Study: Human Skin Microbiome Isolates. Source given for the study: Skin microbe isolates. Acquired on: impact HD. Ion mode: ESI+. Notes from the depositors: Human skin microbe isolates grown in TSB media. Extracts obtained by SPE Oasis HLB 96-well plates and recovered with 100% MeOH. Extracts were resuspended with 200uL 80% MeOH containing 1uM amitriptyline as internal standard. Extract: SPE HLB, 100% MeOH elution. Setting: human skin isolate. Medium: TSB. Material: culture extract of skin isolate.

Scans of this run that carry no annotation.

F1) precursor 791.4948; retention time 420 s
171.0418	1%
194.9821	1%
661.3627	1%
679.3735	1%
724.5307	1%
725.4371	1%
735.4319	5%
736.4343	2%
787.5456	2%
788.0497	1%
788.5510	1%
791.4948	100%

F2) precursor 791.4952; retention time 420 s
171.0395	1%
661.3576	1%
679.3687	1%
724.5366	1%
735.4337	6%
736.4400	2%
787.5382	2%
788.0450	2%
788.5475	1%
791.4951	100%

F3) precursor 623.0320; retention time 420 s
125.9640	4%
269.9219	5%
287.9352	5%
289.9305	7%
329.9481	4%
331.9433	11%
351.9509	8%
353.9477	5%
373.9569	4%
393.9642	20%
395.9598	4%
413.9713	13%
415.9662	14%
455.9827	20%
457.9797	5%
475.9895	22%
477.9850	36%
540.0039	100%
541.0063	8%
558.0154	32%
623.0312	97%

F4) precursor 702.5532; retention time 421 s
84.0120	4%
96.0135	4%
126.0281	19%
144.0408	43%
145.0446	4%
194.9831	100%
308.2472	12%
320.2477	8%
321.2518	3%
368.2712	16%
369.2739	3%
386.2823	18%
387.2852	5%
509.4534	18%
510.4554	9%
531.4349	3%

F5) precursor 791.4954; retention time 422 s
661.3566	1%
735.4327	5%
736.4356	2%
737.4400	1%
787.5444	1%
788.0490	1%
791.4949	100%

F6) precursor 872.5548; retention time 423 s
194.9837	13%
198.9579	1%
284.8002	1%
316.8989	1%
509.2093	1%
509.4503	4%
510.4521	1%
607.3946	1%
663.4547	1%
703.4496	7%
704.4551	2%
725.4389	2%
726.4456	1%
727.4603	1%
776.4662	1%
816.4896	2%
817.4814	1%
818.4993	1%
872.5533	100%

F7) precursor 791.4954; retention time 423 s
661.3555	1%
735.4338	5%
736.4358	2%
737.4391	1%
791.4948	100%

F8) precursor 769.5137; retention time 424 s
241.0715	23%
259.0825	13%
269.0670	62%
287.0783	31%
289.0959	12%
305.0919	17%
315.0750	59%
315.1475	15%
316.0786	14%
317.0916	14%
333.0856	100%
334.0924	23%
343.1434	48%
351.0993	52%
361.0840	18%
361.1556	14%
371.1437	33%
372.1453	13%
379.0946	57%
380.0949	12%
389.1519	71%
407.1609	13%
417.2212	23%
435.1587	23%
445.2165	80%
446.2217	16%
463.2251	18%
519.2939	21%

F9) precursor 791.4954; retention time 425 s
661.3560	1%
735.4318	5%
736.4382	2%
737.4396	1%
791.4955	100%

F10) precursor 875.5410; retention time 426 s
176.9691	1%
194.9826	6%
509.4498	2%
510.4507	1%
607.3877	1%
663.4586	1%
704.4087	1%
704.4584	2%
705.4448	1%
725.4448	1%
726.4411	1%
789.4598	2%
791.5009	1%
803.4816	2%
804.4843	1%
816.5045	1%
872.5539	12%
873.4189	1%
873.5582	12%
875.5397	100%

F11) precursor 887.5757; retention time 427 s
194.9841	1%
645.3485	1%
646.3491	1%
725.4326	1%
887.5750	100%

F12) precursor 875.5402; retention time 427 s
194.9825	6%
198.9531	1%
495.2769	2%
509.4503	3%
510.4574	2%
551.3298	2%
704.4536	4%
725.4346	3%
726.4362	2%
789.4680	3%
791.4860	1%
803.4736	3%
872.5600	6%
873.5527	9%
875.5408	100%

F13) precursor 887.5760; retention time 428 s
194.9832	1%
198.9525	1%
509.4513	1%
645.3496	2%
725.4316	2%
887.5751	100%

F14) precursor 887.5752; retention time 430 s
194.9829	2%
198.9540	1%
300.2537	1%
370.2600	1%
509.4518	1%
523.4722	1%
571.3049	1%
576.3774	1%
645.3438	1%
646.3663	1%
717.4660	1%
718.4723	1%
725.4354	4%
887.5754	100%

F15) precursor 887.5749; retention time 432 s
194.9834	2%
198.9547	1%
509.4571	1%
645.3498	2%
717.4561	1%
725.4347	2%
803.4814	1%
887.5746	100%

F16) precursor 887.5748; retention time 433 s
194.9836	5%
198.9518	1%
413.2913	1%
509.4533	1%
523.4619	2%
541.3451	2%
645.3473	2%
647.3555	1%
662.4058	1%
663.4066	1%
717.4659	2%
725.4382	5%
726.4340	2%
803.4797	3%
817.5020	2%
884.5665	2%
887.5746	100%

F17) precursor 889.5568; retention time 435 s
194.9834	2%
198.9524	1%
229.0875	1%
725.4304	6%
726.4467	3%
803.4874	3%
804.4718	1%
817.5308	1%
887.5753	31%
889.5560	100%

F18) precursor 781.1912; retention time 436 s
149.0231	3%
167.0323	3%
198.9554	2%
223.0445	5%
225.0460	2%
284.9958	4%
286.9917	3%
299.0527	10%
300.0540	3%
301.0483	4%
302.0501	3%
355.0596	13%
356.0628	10%
357.0599	11%
358.0608	7%
359.0170	7%
360.0139	4%
361.0137	4%
372.0939	3%
373.0885	3%
447.1087	3%
495.2617	3%
509.4514	3%
523.4653	2%
663.4529	3%
725.4347	6%
726.4449	3%
781.1906	100%

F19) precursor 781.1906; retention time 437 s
122.0680	4%
167.0334	3%
198.9524	6%
223.0461	10%
224.0438	4%
225.0423	4%
284.9976	3%
286.9984	4%
299.0496	10%
300.0498	5%
301.0494	6%
343.0092	3%
355.0601	14%
356.0612	14%
357.0585	13%
358.0632	4%
359.0200	10%
360.0183	6%
361.0228	4%
371.0897	3%
372.0934	3%
431.0800	7%
509.4520	3%
551.3232	3%
607.3907	3%
725.4367	9%
777.5627	3%
781.1884	100%

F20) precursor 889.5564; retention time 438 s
194.9870	5%
198.9567	3%
229.0880	3%
509.4589	2%
510.4620	2%
523.4690	2%
690.4015	2%
725.4345	9%
726.4434	5%
803.4864	4%
817.4885	3%
887.5731	31%
889.5543	100%

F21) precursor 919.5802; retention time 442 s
138.0297	1%
168.0427	1%
186.0556	1%
204.0677	2%
366.1305	1%
863.5185	2%
864.5176	1%
916.6166	1%
919.5809	100%

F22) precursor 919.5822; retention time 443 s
126.0298	1%
204.0682	2%
685.4315	1%
863.5249	2%
864.5228	1%
919.5798	100%

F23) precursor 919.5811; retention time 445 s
198.9520	1%
204.0668	1%
279.1434	1%
685.4309	1%
863.5203	2%
864.5250	1%
917.4652	1%
917.6191	1%
919.5811	100%

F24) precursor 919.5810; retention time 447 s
725.4336	1%
863.5164	2%
864.5079	2%
915.6208	2%
916.1954	2%
916.6122	3%
919.5792	100%

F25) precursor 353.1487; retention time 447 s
293.1265	7%
351.2107	13%
353.1460	100%

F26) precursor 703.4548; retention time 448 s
194.9833	100%
195.9876	3%
509.4549	18%
510.4586	7%
701.4406	3%
703.4564	17%

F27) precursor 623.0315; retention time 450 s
125.9647	4%
269.9228	6%
287.9339	5%
289.9317	7%
290.9153	4%
291.9260	5%
329.9487	6%
331.9431	16%
349.9558	4%
351.9502	10%
353.9464	6%
354.9340	4%
371.9614	4%
393.9635	29%
395.9604	5%
413.9702	16%
415.9665	14%
455.9833	22%
457.9773	7%
475.9917	27%
477.9845	44%
540.0046	100%
541.0045	9%
558.0159	34%
623.0316	92%

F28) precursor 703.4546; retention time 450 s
194.9836	100%
195.9840	3%
509.4542	19%
510.4566	7%
531.4355	5%
703.4542	22%

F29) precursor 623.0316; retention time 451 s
125.9639	4%
269.9228	5%
287.9359	3%
289.9310	7%
290.9158	6%
311.9378	4%
329.9478	5%
331.9437	13%
333.9417	5%
349.9550	4%
351.9509	10%
353.9453	5%
373.9567	5%
393.9634	21%
395.9615	4%
413.9707	15%
415.9668	14%
455.9813	20%
457.9770	7%
475.9904	24%
477.9855	38%
478.9870	5%
540.0047	100%
541.0081	9%
558.0147	34%
559.0132	4%
623.0319	78%

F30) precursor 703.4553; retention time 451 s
194.9835	100%
195.9872	6%
461.2219	3%
509.4549	23%
510.4567	7%
511.4615	3%
531.4398	5%
703.4572	37%
